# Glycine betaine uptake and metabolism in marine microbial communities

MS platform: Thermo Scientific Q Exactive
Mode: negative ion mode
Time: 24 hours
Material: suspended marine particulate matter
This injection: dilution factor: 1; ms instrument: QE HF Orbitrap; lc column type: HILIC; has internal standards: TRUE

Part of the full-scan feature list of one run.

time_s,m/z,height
75,121.051,4.8e5
75,148.051,4.4e5
75,61.004,2.5e5
76,61.027,3.4e5
78,60.947,4.1e5
78,166.957,1.8e5
79,228.057,2.0e5
80,61.010,1.5e5
84,82.029,5.9e5
84,136.051,5.6e5
84,148.051,5.0e5
84,134.035,4.9e5
84,131.035,4.9e5
84,186.078,4.6e5
84,81.045,4.6e5
84,111.055,4.4e5
84,105.045,4.2e5
84,99.019,3.7e5
84,138.066,3.6e5
84,147.067,3.4e5
84,150.066,3.3e5
84,65.997,3.2e5
84,133.051,3.2e5
84,110.035,3.2e5
84,177.078,2.8e5
84,114.019,2.7e5
84,124.051,2.5e5
84,122.035,2.3e5
84,95.024,2.3e5
84,90.009,2.1e5
84,108.019,2.1e5
84,96.056,1.8e5
84,108.056,1.8e5
84,111.019,1.5e5
84,141.001,1.4e5
85,123.055,4.1e5
85,87.008,8.7e4
86,163.062,4.0e5
86,228.052,2.3e5
87,159.067,3.7e5
87,162.067,2.2e5
87,202.073,1.3e5
89,120.056,5.0e5
89,121.051,4.5e5
89,130.040,3.5e5
89,171.067,3.4e5
89,283.637,1.1e5
90,118.040,4.1e5
90,144.056,1.9e5
90,60.975,1.6e5
90,146.072,1.3e5
90,90.970,1.3e5
91,115.039,1.2e5
93,164.035,1.8e5
93,80.916,9.0e4
93,60.957,2.7e5
93,239.140,1.2e5
96,228.047,1.9e5
96,109.941,9.9e4
100,61.017,2.7e5
100,92.049,1.5e5
100,105.935,9.6e4
101,60.967,1.9e5
101,61.009,1.5e5
101,280.265,1.3e5
102,115.039,1.7e5
102,61.005,1.5e5
104,317.140,5.5e5
104,117.928,4.1e5
104,123.901,1.6e5
104,76.969,1.3e5
104,440.861,1.2e5
105,61.005,2.5e5
105,124.051,1.7e5
105,87.008,1.3e5
105,141.000,1.2e5
106,145.051,4.7e5
106,60.978,2.7e5
106,133.051,1.8e5
106,114.019,1.8e5
106,95.024,1.5e5
106,110.035,1.5e5
106,336.327,1.4e5
106,138.066,1.3e5
106,171.067,1.1e5
107,60.870,6.0e5
107,311.169,1.9e5
107,60.974,1.4e5
108,60.957,2.0e5
108,166.957,1.4e5
109,60.967,1.6e5
110,224.056,1.6e5
111,103.998,1.1e5
112,159.067,1.7e5
112,146.024,1.1e5
113,241.145,2.7e5
113,283.637,8.4e4
114,239.140,1.1e5
115,109.941,1.5e5
115,90.970,1.1e5
116,118.992,4.2e5
117,145.051,5.9e5
117,105.045,5.7e5
117,121.051,5.7e5
117,171.067,5.5e5
117,186.078,4.3e5
117,118.040,4.3e5
117,157.051,3.8e5
117,81.045,1.9e5
117,215.165,1.9e5
117,136.051,1.9e5
117,61.010,1.5e5
117,309.171,1.1e5
117,228.070,9.6e4
118,138.909,9.3e4
119,60.957,3.5e5
119,228.035,2.2e5
119,227.202,1.3e5
119,221.154,1.2e5
119,336.328,1.2e5
120,201.149,2.9e5
121,283.638,1.7e5
121,129.091,1.5e5
123,187.133,6.1e5
123,185.154,4.3e5
123,141.000,2.7e5
123,154.087,1.3e5
124,100.039,1.5e5
124,283.629,1.4e5
124,173.082,1.2e5
127,253.145,4.4e5
127,209.154,1.9e5
127,165.040,1.1e5
128,103.998,1.2e5
129,214.081,3.1e5
129,227.201,1.6e5
129,72.008,1.6e5
130,228.070,1.1e5
131,213.149,1.2e5
131,139.937,8.9e4
132,165.019,2.6e5
132,175.062,2.0e5
132,177.092,1.6e5
132,81.045,1.6e5
133,91.029,5.9e5
133,120.056,5.7e5
133,121.051,4.3e5
133,131.035,3.9e5
133,118.040,3.8e5
133,130.040,3.8e5
133,123.055,3.7e5
133,134.035,3.5e5
133,171.067,3.4e5
133,133.051,3.3e5
133,148.051,3.3e5
133,159.067,2.6e5
133,146.071,2.4e5
133,189.078,1.9e5
133,147.067,1.8e5
133,122.035,1.7e5
133,177.078,1.4e5
133,138.066,1.3e5
134,239.140,1.4e5
134,143.915,9.5e4
134,244.875,8.3e4
135,61.004,2.6e5
135,199.133,1.8e5
135,138.019,1.5e5
136,159.102,3.9e5
136,60.967,2.8e5
136,114.019,1.5e5
136,109.941,9.7e4
137,92.024,4.0e5
137,65.013,3.5e5
137,210.059,3.3e5
137,112.984,3.3e5
137,118.926,1.0e5
138,207.012,5.3e5
139,228.029,2.0e5
140,117.018,1.4e5
140,80.916,9.6e4
141,84.008,2.4e5
142,155.071,1.4e5
142,215.165,2.7e5
142,100.039,1.5e5
142,166.957,1.3e5
144,199.007,2.8e5
146,60.870,5.9e5
146,168.102,2.3e5
146,228.026,1.9e5
147,145.086,4.2e5
147,61.003,3.9e5
147,325.186,2.3e5
148,180.033,2.6e5
148,137.023,1.6e5
148,60.967,1.5e5
148,336.328,1.3e5
148,115.039,8.3e4
150,93.033,4.4e5
150,281.161,1.4e5
